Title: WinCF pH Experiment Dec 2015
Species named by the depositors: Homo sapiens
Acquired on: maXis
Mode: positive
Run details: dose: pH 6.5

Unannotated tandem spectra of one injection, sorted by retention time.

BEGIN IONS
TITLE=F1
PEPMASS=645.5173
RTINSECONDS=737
95.0803 163
109.0852 189
124.0852 250
151.1458 199
161.1379 231
167.1843 195
204.1169 189
225.2127 166
234.1512 189
236.9093 179
249.2408 195
265.2626 185
294.9452 166
321.2349 205
339.2901 176
383.3184 172
385.1772 185
431.4594 176
469.1739 169
536.3693 176
584.4980 166
585.5009 238
586.5018 205
587.5442 325
642.5237 172
642.5886 329
643.5681 166
645.5200 999
END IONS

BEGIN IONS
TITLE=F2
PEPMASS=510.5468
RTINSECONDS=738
109.0983 110
169.1963 97
184.2053 97
212.2348 94
226.2471 147
228.2399 100
241.2667 104
253.2758 95
254.2835 999
255.2878 267
256.2557 156
256.2865 153
258.2725 138
280.2943 104
282.3127 125
283.3249 95
284.2896 127
286.3122 95
300.1869 88
300.2834 86
317.1315 100
454.4978 91
464.5221 876
465.5218 350
492.5270 128
492.5530 284
493.5532 88
508.5495 828
END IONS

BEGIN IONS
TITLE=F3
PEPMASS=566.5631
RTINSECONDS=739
111.1154 104
121.0982 107
207.0369 110
237.2474 114
242.2799 124
251.9898 99
254.2920 151
255.2761 93
264.2646 226
265.2705 124
267.2625 93
270.3181 93
282.2733 253
282.3173 540
283.2610 109
283.3247 114
284.2913 255
299.3195 99
305.1256 95
311.2913 999
365.1242 109
452.4839 102
506.5815 122
510.5494 104
513.5001 100
520.5694 112
550.3344 97
564.5972 122
END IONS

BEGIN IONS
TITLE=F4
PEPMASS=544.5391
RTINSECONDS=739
90.9780 91
124.0860 84
148.9867 100
164.9515 118
178.1740 115
187.0791 111
216.9205 131
220.9917 97
265.2660 93
273.1133 95
283.2644 82
286.3153 86
304.0743 98
321.2408 90
343.2290 97
350.1843 100
357.1379 98
379.2216 127
425.4108 134
490.4059 127
498.4886 93
502.3888 82
523.6132 84
541.4515 82
541.5571 518
541.6665 98
542.5619 999
544.5455 351
END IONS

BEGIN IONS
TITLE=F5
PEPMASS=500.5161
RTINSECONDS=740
132.1052 134
154.1249 108
162.0487 136
175.1029 92
188.1399 124
197.0727 114
205.0411 90
241.2310 86
242.2789 88
244.2819 122
248.1969 110
268.2961 102
270.2545 130
273.3188 128
284.2989 116
286.3001 112
295.1536 92
300.2816 104
371.2545 108
443.2246 124
453.4659 98
453.4997 106
486.4992 96
496.5664 86
497.5749 999
497.8778 110
498.5757 341
500.5158 670
END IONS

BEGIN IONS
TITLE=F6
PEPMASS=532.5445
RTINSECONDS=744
123.0934 112
133.0876 124
162.9884 133
163.0671 147
179.1434 126
197.1935 138
209.1844 112
223.1300 119
264.2594 124
268.3032 195
269.3085 138
270.3175 257
284.2915 121
285.3030 117
287.3145 114
292.2927 128
304.1429 143
319.2194 140
330.2203 147
335.2572 145
415.1098 119
453.3701 136
466.5526 166
488.3531 128
513.5034 145
529.4242 117
530.5341 205
532.5421 999
END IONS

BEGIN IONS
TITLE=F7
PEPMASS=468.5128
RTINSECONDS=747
120.9849 137
158.0641 98
203.1753 102
212.2311 106
213.1095 113
226.2509 118
228.2646 120
233.0698 98
239.1853 109
240.2629 155
242.2867 108
242.8487 139
244.2603 129
254.2813 251
255.0938 104
258.2761 139
259.2829 120
268.3015 204
298.3077 102
372.1031 102
422.4312 104
435.2174 124
436.4610 102
449.3270 129
450.5031 150
466.2508 102
466.5301 809
468.5134 999
END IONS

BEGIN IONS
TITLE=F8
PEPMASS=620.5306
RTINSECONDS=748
118.0507 238
161.1225 198
177.1127 283
223.0872 209
226.9550 294
232.9326 201
253.2653 321
255.2328 436
264.2619 533
264.3129 205
265.2596 302
282.3243 265
286.2928 272
300.3086 224
321.2489 205
325.0584 216
349.2708 194
393.2636 201
494.5581 317
535.5584 272
559.5093 317
560.5116 194
617.4801 216
618.4772 503
618.5177 201
618.5988 999
618.6970 212
620.5279 857
END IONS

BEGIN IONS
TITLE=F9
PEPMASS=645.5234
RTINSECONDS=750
97.1108 152
121.0962 165
124.0882 326
166.1680 158
177.1527 174
178.1490 152
223.2123 177
238.1102 152
252.2621 189
262.2456 174
264.2685 301
276.0169 158
286.3033 207
368.4227 213
445.4915 165
494.5760 213
496.5609 180
525.4812 177
526.4432 155
538.5676 174
585.5259 405
586.6531 158
587.5303 360
588.5415 201
642.5733 289
643.5355 158
643.7764 238
645.5243 999
END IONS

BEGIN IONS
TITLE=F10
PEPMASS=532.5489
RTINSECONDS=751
97.0993 84
125.0907 82
140.0729 92
164.0126 97
164.1170 85
165.0607 114
165.1680 109
222.1864 72
241.2099 104
254.3042 135
265.2456 70
268.2883 72
270.3204 102
284.2978 82
312.0986 74
318.2181 75
394.8833 94
405.2972 79
471.3996 97
522.5883 104
529.4737 90
529.5424 84
530.3060 77
530.3517 102
530.4067 72
530.5330 92
530.5670 87
532.5421 999
END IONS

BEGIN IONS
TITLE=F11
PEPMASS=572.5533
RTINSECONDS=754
109.0999 44
256.2521 55
262.2397 37
283.2603 94
284.2638 33
311.2925 999
312.2961 267
313.2995 76
570.5460 120
570.5895 81
END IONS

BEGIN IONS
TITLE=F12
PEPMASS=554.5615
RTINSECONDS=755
146.1002 103
149.1363 128
211.0855 97
235.2414 119
242.2539 107
254.2828 344
256.2582 118
266.2884 175
268.2928 209
269.3007 125
282.3118 188
296.3289 145
298.2661 123
309.1825 115
464.5199 113
482.5305 151
492.5439 204
493.5431 270
494.5609 342
495.5577 132
506.5648 206
507.5610 126
534.5990 156
536.5118 119
536.5549 120
551.6202 131
552.5985 172
554.5649 999
END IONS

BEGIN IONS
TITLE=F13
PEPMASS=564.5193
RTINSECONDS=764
135.1227 155
149.0217 255
198.9897 175
221.0000 158
236.2327 222
254.2379 161
264.2657 999
265.2693 549
268.3013 189
281.2948 164
282.2759 888
283.2831 155
283.3137 161
284.2930 186
286.3067 289
299.3023 369
307.3103 300
308.2941 877
309.2978 225
338.3656 191
435.1190 183
461.3500 183
510.5418 216
510.5724 230
521.5612 158
561.4912 164
562.5319 278
564.5125 785
END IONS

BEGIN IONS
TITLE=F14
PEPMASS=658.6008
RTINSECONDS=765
105.0657 221
111.1144 187
124.0804 225
164.1187 228
166.0830 191
169.2025 228
235.1129 236
239.2213 240
246.1302 206
262.2417 195
265.2571 202
272.2935 243
286.2925 195
287.3261 191
293.1377 273
300.3255 210
329.2110 213
331.3317 202
350.3412 228
399.3419 206
419.3179 191
460.4593 232
493.5475 236
494.5678 270
588.5338 266
599.4766 374
656.6124 314
658.6083 999
END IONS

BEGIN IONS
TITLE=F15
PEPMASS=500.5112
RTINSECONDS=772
109.1036 130
118.0787 101
137.0698 95
173.1271 122
175.1313 117
209.1141 92
217.0709 117
235.1403 106
255.2737 85
279.2060 86
286.3161 81
312.3007 85
327.2158 83
439.5104 86
440.2317 99
441.3545 83
466.5232 81
479.5204 85
479.5639 97
481.3723 81
485.2839 99
495.5856 83
495.6564 90
497.5661 999
497.6545 97
498.4975 122
498.5724 367
500.5132 715
END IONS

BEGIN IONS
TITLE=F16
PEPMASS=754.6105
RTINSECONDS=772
113.1330 81
125.0922 86
125.1345 88
161.0517 82
168.1208 95
181.0454 176
182.0596 90
184.0704 385
208.0632 83
209.0746 93
223.2325 79
225.0737 117
252.9762 79
253.0661 999
254.0693 271
256.0653 89
271.0760 199
271.1138 79
272.0882 81
276.9153 89
344.2506 92
383.1955 122
419.3505 96
436.8098 96
494.5461 136
494.5818 131
656.5789 85
688.6167 82
END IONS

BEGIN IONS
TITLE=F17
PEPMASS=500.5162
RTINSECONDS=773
90.9753 74
123.1058 80
124.0871 64
130.0904 73
134.0701 91
147.0770 58
158.9570 63
167.0862 76
176.0295 71
201.1620 55
204.1249 74
220.1100 61
226.9427 64
236.0649 79
252.8783 68
255.2851 59
272.3296 73
282.3004 56
312.2972 63
333.2741 60
403.4283 75
465.5316 79
496.5594 103
497.5753 999
497.6767 56
498.5172 65
498.5851 253
500.5118 690
END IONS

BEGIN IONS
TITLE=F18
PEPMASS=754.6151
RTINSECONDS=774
109.1202 157
112.1141 154
132.0956 178
158.9645 129
161.0575 152
163.0686 204
163.1143 140
166.0881 140
167.1710 164
179.0678 168
181.0443 164
184.0705 709
209.0848 370
225.0808 147
235.0625 168
236.0618 129
253.0667 971
253.1186 164
254.0710 257
271.0791 999
272.1361 136
327.3093 133
365.1894 143
383.1990 227
488.3587 161
493.0398 161
496.0239 152
617.5081 175
END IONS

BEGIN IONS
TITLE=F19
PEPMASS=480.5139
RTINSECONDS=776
96.0955 360
97.1017 456
111.1134 367
112.0794 565
112.1067 375
124.0861 397
131.0844 360
184.8941 375
226.9449 382
237.0517 367
238.2653 500
242.2725 470
254.2861 999
255.2967 426
256.2632 712
257.2649 779
258.2706 844
273.2187 433
295.1454 485
296.3232 426
297.3420 397
312.3222 705
336.1616 456
414.9005 492
464.5272 580
477.4943 404
478.4781 441
478.5153 727
END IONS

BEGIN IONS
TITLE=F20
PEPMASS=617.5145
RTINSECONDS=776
95.0848 127
97.0762 298
109.0693 122
135.0030 144
144.0827 139
152.1015 139
161.1037 171
162.0538 159
200.1699 166
252.2583 132
262.2572 144
264.2624 159
265.2630 124
306.2814 142
320.1623 124
336.3357 127
342.8722 124
353.3614 144
393.4011 129
558.5172 221
571.7305 122
574.5146 137
614.5757 142
615.5395 345
615.5558 320
615.6447 221
615.7456 189
617.5104 999
END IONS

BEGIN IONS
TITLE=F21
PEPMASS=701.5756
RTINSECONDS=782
112.1258 135
121.1038 124
124.9957 126
125.0758 133
132.0947 115
166.0924 144
172.1051 149
181.1988 119
184.0706 999
191.1692 155
209.2399 130
226.9511 133
229.2058 110
249.0199 124
257.1985 135
286.3128 122
332.1426 110
410.1283 144
494.5658 115
611.6486 117
642.5626 175
643.5269 142
643.6051 117
644.5888 117
699.5823 140
699.6376 112
699.8881 142
701.5748 781
END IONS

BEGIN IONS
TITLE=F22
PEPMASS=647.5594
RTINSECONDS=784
84.9292 288
96.9174 260
97.0662 349
121.0662 264
124.0880 219
137.1314 309
169.1961 223
173.1363 207
177.1086 244
195.1083 240
218.9099 219
245.1040 240
252.2673 333
264.2682 999
282.2749 561
284.2944 301
285.2630 236
349.2359 240
352.1248 341
356.2440 211
527.5138 231
560.5333 268
585.5463 301
587.5339 540
644.6141 402
645.5276 431
645.6266 284
645.6389 305
END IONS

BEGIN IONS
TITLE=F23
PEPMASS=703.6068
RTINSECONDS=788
127.1449 43
140.1486 52
147.1241 42
150.0683 53
166.1049 118
173.1050 43
184.0718 999
185.0696 129
196.2151 47
207.9962 56
208.8830 52
256.8187 43
279.1917 59
281.1282 47
321.2619 43
339.2797 43
494.5652 118
495.5779 62
511.5465 43
563.5342 46
641.5630 52
642.5423 63
643.5445 79
643.5921 53
699.6499 55
701.5587 155
701.6013 157
701.7864 57
END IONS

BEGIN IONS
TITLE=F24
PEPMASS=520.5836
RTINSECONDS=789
97.0998 88
125.0780 93
132.0993 81
138.8997 102
149.0525 104
165.1229 117
196.8720 104
200.8519 107
202.9869 107
238.2441 91
252.2617 83
254.2839 83
255.1496 89
264.2742 274
267.1478 112
269.3064 115
282.2747 89
282.3145 94
324.1053 105
324.8287 86
329.2038 85
347.2967 88
376.3322 85
441.8018 91
464.7486 85
473.3595 89
517.3781 81
520.5787 999
END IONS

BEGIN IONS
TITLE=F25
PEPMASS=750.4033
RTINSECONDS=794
125.0051 47
126.0514 49
147.0749 40
164.0069 35
168.0582 32
169.0943 38
184.0705 999
185.0714 113
204.0809 60
242.9134 36
256.8204 34
282.8090 33
352.8955 33
408.4197 40
477.3430 32
494.5746 63
495.5754 54
606.5421 43
611.5551 41
613.5231 39
669.6496 36
694.3658 41
709.3802 483
710.3875 245
710.5198 58
711.3765 182
712.3887 94
748.6078 55
END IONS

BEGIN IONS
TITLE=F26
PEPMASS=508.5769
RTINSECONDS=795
118.0854 541
127.0478 603
137.1283 572
140.1054 489
144.0005 541
166.1115 593
175.1238 489
185.0874 572
228.0406 614
243.2233 520
254.2812 676
258.2711 697
268.3034 531
271.3094 500
282.3058 999
283.3130 447
286.2982 583
341.1527 500
352.3840 635
356.1820 624
392.8227 520
401.1843 468
449.1915 614
492.2158 552
492.5505 572
493.5354 614
493.5707 572
506.5576 760
END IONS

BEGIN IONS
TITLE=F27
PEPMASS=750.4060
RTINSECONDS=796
104.1087 42
125.0023 48
130.0957 45
138.0511 38
184.0701 999
184.1157 37
185.0727 124
186.0722 68
186.1927 58
204.0851 42
211.0891 40
231.9577 40
239.0813 40
245.2249 49
264.2656 38
366.1342 44
471.2660 51
494.5813 38
565.4850 44
606.5460 57
692.4732 47
692.5098 56
709.3856 252
710.3788 49
711.3768 91
725.6458 38
732.6295 39
747.6103 42
END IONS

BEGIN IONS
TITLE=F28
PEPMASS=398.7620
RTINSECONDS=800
68.9842 172
95.0904 155
111.0544 162
124.9984 165
131.0658 165
162.9504 289
184.0723 371
199.0767 169
235.9260 162
255.9911 195
256.1339 162
262.0793 153
264.2651 188
300.1519 160
313.1993 294
314.2111 160
319.1963 733
320.1971 275
337.2030 999
338.2065 369
339.2096 176
355.2138 266
357.2462 153
358.1147 172
370.2461 167
371.2578 157
388.7374 172
390.8018 167
END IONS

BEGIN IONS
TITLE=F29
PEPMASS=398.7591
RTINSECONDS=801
95.0845 193
124.9998 113
152.8964 120
175.8856 133
180.9554 107
184.0733 423
209.9700 107
224.0961 112
237.9914 210
248.1381 150
255.9974 115
264.2603 135
268.9105 110
271.1417 110
295.1909 175
313.1967 115
316.9005 145
319.1921 410
320.1912 193
328.1894 128
337.2051 999
338.2127 216
339.2583 107
345.1792 122
355.2235 161
362.2419 107
370.2448 130
370.7362 168
END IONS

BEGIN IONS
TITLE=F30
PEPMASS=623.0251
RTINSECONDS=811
99.0818 361
104.1086 676
167.9463 421
168.2015 473
191.9412 391
220.0225 300
255.0432 300
264.2750 323
309.1972 376
353.9614 338
375.8787 398
378.8949 451
405.9175 518
405.9656 488
462.1650 285
470.1096 556
478.0610 496
480.9689 503
505.7251 315
540.0084 398
545.9617 353
551.2979 391
596.9260 353
599.2402 293
605.5588 308
607.3065 391
616.7145 496
623.0312 999
END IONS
